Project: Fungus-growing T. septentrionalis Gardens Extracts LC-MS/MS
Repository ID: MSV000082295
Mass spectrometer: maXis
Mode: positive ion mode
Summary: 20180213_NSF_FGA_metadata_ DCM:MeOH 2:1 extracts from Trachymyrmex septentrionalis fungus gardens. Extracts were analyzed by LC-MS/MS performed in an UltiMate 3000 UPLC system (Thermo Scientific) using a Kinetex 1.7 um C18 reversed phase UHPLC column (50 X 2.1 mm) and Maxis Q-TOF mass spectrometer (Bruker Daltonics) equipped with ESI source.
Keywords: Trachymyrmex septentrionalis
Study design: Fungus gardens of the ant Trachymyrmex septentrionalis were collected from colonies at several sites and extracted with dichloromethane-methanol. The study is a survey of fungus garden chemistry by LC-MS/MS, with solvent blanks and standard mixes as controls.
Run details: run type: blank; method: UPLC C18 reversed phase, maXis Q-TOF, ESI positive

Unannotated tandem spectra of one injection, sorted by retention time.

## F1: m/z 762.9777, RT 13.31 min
Product m/z = 389.873 428.856 494.963 540.008 602.040 615.600 622.017 677.952 685.947 695.980 696.926 705.979 717.117 721.953 722.977 723.969 739.899 739.966
Height = 0.089 0.082 0.070 0.106 0.206 0.066 0.160 0.370 0.070 0.252 0.070 0.125 0.100 1.000 0.085 0.069 0.072 0.108

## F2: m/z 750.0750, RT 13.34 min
Product m/z = 129.054 130.054 248.774 357.883 374.973 508.703 519.994 538.179 540.007 575.799 602.022 603.031 604.005 622.026 685.982 705.991 706.999 729.930
Height = 1.000 0.078 0.091 0.090 0.083 0.108 0.082 0.091 0.117 0.108 0.230 0.083 0.079 0.202 0.091 0.486 0.096 0.156

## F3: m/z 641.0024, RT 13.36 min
Product m/z = 166.001 313.902 318.062 330.987 393.971 412.835 455.984 460.832 489.864 526.912 539.989 540.015 540.995 582.025 602.022 603.038 604.031 622.036
Height = 0.087 0.122 0.087 0.152 0.087 0.130 0.115 0.094 0.122 0.106 0.122 0.131 0.121 0.178 1.000 0.175 0.217 0.165

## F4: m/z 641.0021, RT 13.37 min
Product m/z = 270.982 342.180 355.081 393.980 407.742 411.987 433.985 455.983 477.980 512.777 562.060 583.041 601.954 602.019 603.032 622.044 637.964 640.997
Height = 0.133 0.110 0.214 0.106 0.100 0.144 0.117 0.121 0.133 0.127 0.129 0.121 0.104 1.000 0.123 0.112 0.123 0.298

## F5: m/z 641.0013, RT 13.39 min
Product m/z = 269.941 269.994 301.143 307.998 347.061 401.420 489.899 517.993 523.857 564.013 568.710 582.005 601.895 602.024 603.014 619.931 637.950 639.214
Height = 0.104 0.102 0.098 0.211 0.159 0.148 0.115 0.127 0.205 0.169 0.155 0.136 0.173 1.000 0.109 0.169 0.083 0.109

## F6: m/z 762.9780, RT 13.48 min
Product m/z = 140.069 455.988 477.996 502.017 540.022 602.008 622.065 623.066 676.266 677.893 677.973 678.968 679.976 695.996 705.988 721.949 722.969 739.965
Height = 0.182 0.158 0.184 0.153 0.357 0.184 0.302 0.164 0.177 0.182 0.674 0.203 0.193 0.245 0.243 1.000 0.260 0.339

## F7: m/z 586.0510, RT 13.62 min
Product m/z = 171.949 228.132 266.134 267.932 326.917 339.969 377.944 433.978 436.242 475.990 493.985 558.011 559.001 559.055 586.052
Height = 0.162 0.147 0.177 0.081 0.098 0.138 0.081 0.189 0.055 0.151 0.132 1.000 0.066 0.057 0.223

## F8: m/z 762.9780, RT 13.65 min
Product m/z = 123.996 227.035 280.817 337.876 393.973 562.032 602.014 659.981 677.964 679.973 695.964 696.979 705.981 706.961 721.946 722.964 723.387 739.962
Height = 0.089 0.101 0.082 0.085 0.083 0.083 0.336 0.083 1.000 0.105 0.271 0.109 0.173 0.104 0.355 0.161 0.094 0.106

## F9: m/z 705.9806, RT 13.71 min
Product m/z = 239.065 372.785 395.267 436.992 502.814 541.687 569.751 573.153 582.036 599.991 602.016 639.967 644.020 645.009 645.058 660.989 690.017 705.978
Height = 0.104 0.073 0.140 0.076 0.114 0.092 0.103 0.103 0.147 0.074 0.824 0.124 0.700 0.119 0.100 0.074 0.080 1.000

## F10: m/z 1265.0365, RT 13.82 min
Product m/z = 480.895 520.847 530.719 617.764 643.907 643.958 644.009 645.021 646.031 784.521 798.523 799.621 978.467 998.036 1170.165 1174.384 1188.350 1197.579
Height = 0.071 0.098 0.112 0.075 0.135 0.141 1.000 0.200 0.175 0.109 0.096 0.075 0.109 0.091 0.057 0.112 0.062 0.066

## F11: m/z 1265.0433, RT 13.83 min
Product m/z = 476.766 524.714 597.600 602.021 621.943 623.039 644.007 644.108 645.008 646.027 647.814 649.572 663.362 914.435 948.400 1170.759
Height = 0.052 0.088 0.049 0.066 0.065 0.028 1.000 0.045 0.128 0.043 0.043 0.062 0.101 0.112 0.030 0.075

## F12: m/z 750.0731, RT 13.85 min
Product m/z = 129.054 332.292 411.971 439.840 440.802 539.998 582.015 602.033 603.124 622.019 644.019 646.019 689.910 695.950 705.869 705.977 711.923 724.124
Height = 1.000 0.123 0.092 0.093 0.104 0.122 0.189 0.321 0.097 0.167 0.177 0.141 0.096 0.237 0.101 0.421 0.174 0.129

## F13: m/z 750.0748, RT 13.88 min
Product m/z = 129.052 344.223 437.048 475.167 518.007 582.063 602.009 602.036 603.009 622.017 627.179 639.971 643.995 705.986 706.976 711.818 724.998 729.937
Height = 1.000 0.068 0.065 0.065 0.072 0.064 0.115 0.100 0.107 0.079 0.070 0.066 0.153 0.218 0.084 0.085 0.066 0.130

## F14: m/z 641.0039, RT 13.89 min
Product m/z = 297.833 302.146 409.895 416.981 455.987 500.188 507.270 539.994 542.041 574.669 578.743 582.024 601.415 602.021 603.043 619.963 621.993 622.035
Height = 0.041 0.071 0.060 0.094 0.117 0.067 0.039 0.089 0.052 0.084 0.074 0.277 0.035 1.000 0.079 0.084 0.047 0.053

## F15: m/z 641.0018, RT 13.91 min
Product m/z = 120.980 384.904 403.132 425.910 435.990 455.993 456.994 458.881 459.785 459.988 493.952 582.021 582.110 601.851 602.023 602.104 603.026 617.998
Height = 0.135 0.069 0.044 0.070 0.076 0.076 0.089 0.063 0.052 0.045 0.066 0.110 0.063 0.048 1.000 0.151 0.289 0.114
